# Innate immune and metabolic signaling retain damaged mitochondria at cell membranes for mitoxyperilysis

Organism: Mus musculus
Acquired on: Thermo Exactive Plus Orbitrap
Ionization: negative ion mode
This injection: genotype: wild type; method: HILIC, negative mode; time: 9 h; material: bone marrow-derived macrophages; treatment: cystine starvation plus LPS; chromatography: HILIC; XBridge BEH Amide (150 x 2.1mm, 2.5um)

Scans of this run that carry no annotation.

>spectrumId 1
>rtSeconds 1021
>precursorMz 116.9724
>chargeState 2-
mass,int
59.0133,100
73.0290,8
116.9726,12
$$$$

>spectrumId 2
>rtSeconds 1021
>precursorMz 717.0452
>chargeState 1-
mass,int
59.0132,17
141.0170,100
142.0202,18
143.0211,19
223.0199,4
$$$$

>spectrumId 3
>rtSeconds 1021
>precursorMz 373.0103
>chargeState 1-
mass,int
59.0133,57
127.0013,100
141.0170,74
$$$$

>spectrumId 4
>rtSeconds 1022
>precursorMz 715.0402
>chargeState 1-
mass,int
59.0132,14
141.0169,100
223.0199,6
$$$$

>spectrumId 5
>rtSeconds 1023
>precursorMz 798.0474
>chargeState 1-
mass,int
59.0132,14
141.0170,100
142.0202,24
223.0199,7
$$$$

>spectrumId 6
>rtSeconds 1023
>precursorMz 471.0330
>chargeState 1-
mass,int
59.0133,51
60.0166,5
61.0175,9
141.0170,100
142.0203,19
143.0211,40
$$$$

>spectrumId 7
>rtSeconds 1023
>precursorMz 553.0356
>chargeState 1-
mass,int
59.0132,28
61.0175,4
141.0170,100
142.0202,19
143.0211,30
$$$$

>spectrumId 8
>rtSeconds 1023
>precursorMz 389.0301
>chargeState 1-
mass,int
59.0133,84
60.0166,8
61.0175,18
141.0170,100
142.0203,21
143.0211,58
$$$$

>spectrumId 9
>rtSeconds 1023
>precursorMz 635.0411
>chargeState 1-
mass,int
59.0132,23
141.0170,100
142.0202,20
143.0211,24
$$$$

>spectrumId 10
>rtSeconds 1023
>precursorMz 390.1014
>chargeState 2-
mass,int
59.0132,12
87.0086,100
98.0611,7
100.0404,8
141.0170,8
142.0202,5
143.0211,5
144.0245,4
169.0117,3
170.0459,15
210.0385,8
$$$$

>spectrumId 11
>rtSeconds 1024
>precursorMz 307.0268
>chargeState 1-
mass,int
59.0133,100
60.0166,10
61.0175,31
141.0170,38
142.0202,7
143.0211,32
$$$$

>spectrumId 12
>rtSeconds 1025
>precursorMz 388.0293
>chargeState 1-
mass,int
59.0133,78
60.0166,18
141.0170,100
142.0202,63
$$$$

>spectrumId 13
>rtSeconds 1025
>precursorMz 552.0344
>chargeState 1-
mass,int
59.0132,28
60.0166,4
141.0170,100
142.0202,38
$$$$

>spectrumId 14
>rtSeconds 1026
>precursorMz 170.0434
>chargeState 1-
mass,int
59.0133,5
88.0402,100
$$$$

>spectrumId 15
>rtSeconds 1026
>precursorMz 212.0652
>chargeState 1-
mass,int
88.0402,100
130.0511,3
130.0622,17
$$$$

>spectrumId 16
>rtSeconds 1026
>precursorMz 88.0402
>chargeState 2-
mass,int
88.0402,100
$$$$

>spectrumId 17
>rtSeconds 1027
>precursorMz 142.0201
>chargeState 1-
mass,int
59.0133,100
60.0166,99
$$$$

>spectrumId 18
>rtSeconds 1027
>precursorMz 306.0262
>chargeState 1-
mass,int
59.0133,100
60.0166,34
141.0170,38
142.0202,38
$$$$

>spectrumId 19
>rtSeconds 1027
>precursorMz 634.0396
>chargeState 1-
mass,int
59.0132,23
60.0166,3
141.0170,100
142.0202,32
223.0199,3
$$$$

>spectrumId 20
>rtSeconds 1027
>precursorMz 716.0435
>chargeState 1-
mass,int
59.0132,16
141.0169,100
142.0202,28
223.0199,5
$$$$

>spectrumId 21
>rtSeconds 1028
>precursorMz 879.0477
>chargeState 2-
mass,int
141.0169,100
223.0199,12
305.0229,4
$$$$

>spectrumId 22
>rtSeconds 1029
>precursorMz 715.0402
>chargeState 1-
mass,int
59.0132,14
141.0169,100
223.0199,6
$$$$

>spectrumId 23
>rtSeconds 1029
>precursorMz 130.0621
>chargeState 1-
mass,int
88.0402,100
$$$$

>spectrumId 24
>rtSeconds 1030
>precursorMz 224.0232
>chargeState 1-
mass,int
59.0133,100
60.0166,49
141.0170,12
142.0202,23
$$$$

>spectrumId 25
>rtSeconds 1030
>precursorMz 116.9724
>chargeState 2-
mass,int
59.0133,100
73.0291,11
116.9724,13
$$$$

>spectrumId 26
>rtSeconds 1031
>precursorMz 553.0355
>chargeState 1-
mass,int
59.0132,30
61.0175,4
141.0170,100
142.0203,19
143.0211,31
$$$$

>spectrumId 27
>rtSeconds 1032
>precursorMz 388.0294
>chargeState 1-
mass,int
59.0133,78
60.0166,19
141.0170,100
142.0203,63
$$$$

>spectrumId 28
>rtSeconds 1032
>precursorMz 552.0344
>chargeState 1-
mass,int
59.0132,29
60.0166,4
141.0170,100
142.0202,39
$$$$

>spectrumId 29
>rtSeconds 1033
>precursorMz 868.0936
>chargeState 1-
mass,int
88.0402,4
130.0622,15
141.0170,100
212.0653,34
223.0199,7
$$$$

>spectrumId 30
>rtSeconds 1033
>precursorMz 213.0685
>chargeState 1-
mass,int
88.0402,100
89.0436,83
130.0622,9
131.0594,5
131.0656,18
$$$$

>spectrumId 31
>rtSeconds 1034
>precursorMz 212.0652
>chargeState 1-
mass,int
88.0402,100
130.0622,18
$$$$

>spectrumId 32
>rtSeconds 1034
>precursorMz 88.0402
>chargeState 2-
mass,int
88.0402,100
$$$$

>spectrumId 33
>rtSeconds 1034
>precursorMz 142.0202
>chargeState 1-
mass,int
59.0133,100
60.0166,94
$$$$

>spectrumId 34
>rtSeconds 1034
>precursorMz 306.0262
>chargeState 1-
mass,int
59.0132,100
60.0166,32
141.0170,40
142.0202,36
$$$$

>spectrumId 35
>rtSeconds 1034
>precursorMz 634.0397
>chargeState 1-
mass,int
59.0132,23
60.0166,3
141.0170,100
142.0202,32
223.0199,3
$$$$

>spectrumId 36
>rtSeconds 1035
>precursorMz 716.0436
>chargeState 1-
mass,int
59.0132,17
141.0169,100
142.0202,28
223.0199,5
$$$$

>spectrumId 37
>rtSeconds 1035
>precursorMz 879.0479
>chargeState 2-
mass,int
141.0169,100
223.0199,12
305.0229,4
$$$$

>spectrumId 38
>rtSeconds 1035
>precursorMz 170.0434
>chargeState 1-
mass,int
59.0132,6
88.0402,100
$$$$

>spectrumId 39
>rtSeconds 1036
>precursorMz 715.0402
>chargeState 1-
mass,int
59.0132,14
141.0169,100
223.0200,6
$$$$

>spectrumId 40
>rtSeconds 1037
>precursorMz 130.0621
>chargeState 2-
mass,int
88.0402,100
$$$$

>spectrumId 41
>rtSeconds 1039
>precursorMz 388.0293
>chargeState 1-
mass,int
59.0133,82
60.0166,19
141.0170,100
142.0203,63
$$$$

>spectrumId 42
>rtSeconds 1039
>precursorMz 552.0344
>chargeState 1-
mass,int
59.0132,29
60.0166,4
141.0170,100
142.0202,40
$$$$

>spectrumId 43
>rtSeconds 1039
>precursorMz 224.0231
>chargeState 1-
mass,int
59.0133,100
60.0166,48
141.0170,12
142.0203,23
$$$$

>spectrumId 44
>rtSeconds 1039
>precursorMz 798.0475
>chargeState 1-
mass,int
59.0132,14
141.0170,100
142.0202,24
223.0199,7
224.0233,3
$$$$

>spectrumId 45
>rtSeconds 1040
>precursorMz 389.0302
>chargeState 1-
mass,int
59.0133,83
60.0166,8
61.0175,19
141.0170,100
142.0203,21
143.0211,54
$$$$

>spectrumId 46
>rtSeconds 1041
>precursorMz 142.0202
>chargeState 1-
mass,int
59.0133,100
60.0166,96
$$$$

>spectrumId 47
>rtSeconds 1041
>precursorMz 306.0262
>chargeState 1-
mass,int
59.0133,100
60.0166,33
141.0170,42
142.0203,38
$$$$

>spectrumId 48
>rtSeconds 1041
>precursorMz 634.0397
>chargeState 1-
mass,int
59.0132,23
60.0166,3
141.0170,100
142.0202,33
223.0200,3
$$$$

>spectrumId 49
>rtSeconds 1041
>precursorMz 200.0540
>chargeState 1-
mass,int
74.0243,34
118.0510,100
$$$$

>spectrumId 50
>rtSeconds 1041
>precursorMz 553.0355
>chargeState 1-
mass,int
59.0132,30
61.0175,4
141.0170,100
142.0203,20
143.0211,31
$$$$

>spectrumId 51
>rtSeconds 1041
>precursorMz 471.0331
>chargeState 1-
mass,int
59.0132,55
60.0166,5
61.0175,9
141.0170,100
142.0202,19
143.0211,41
$$$$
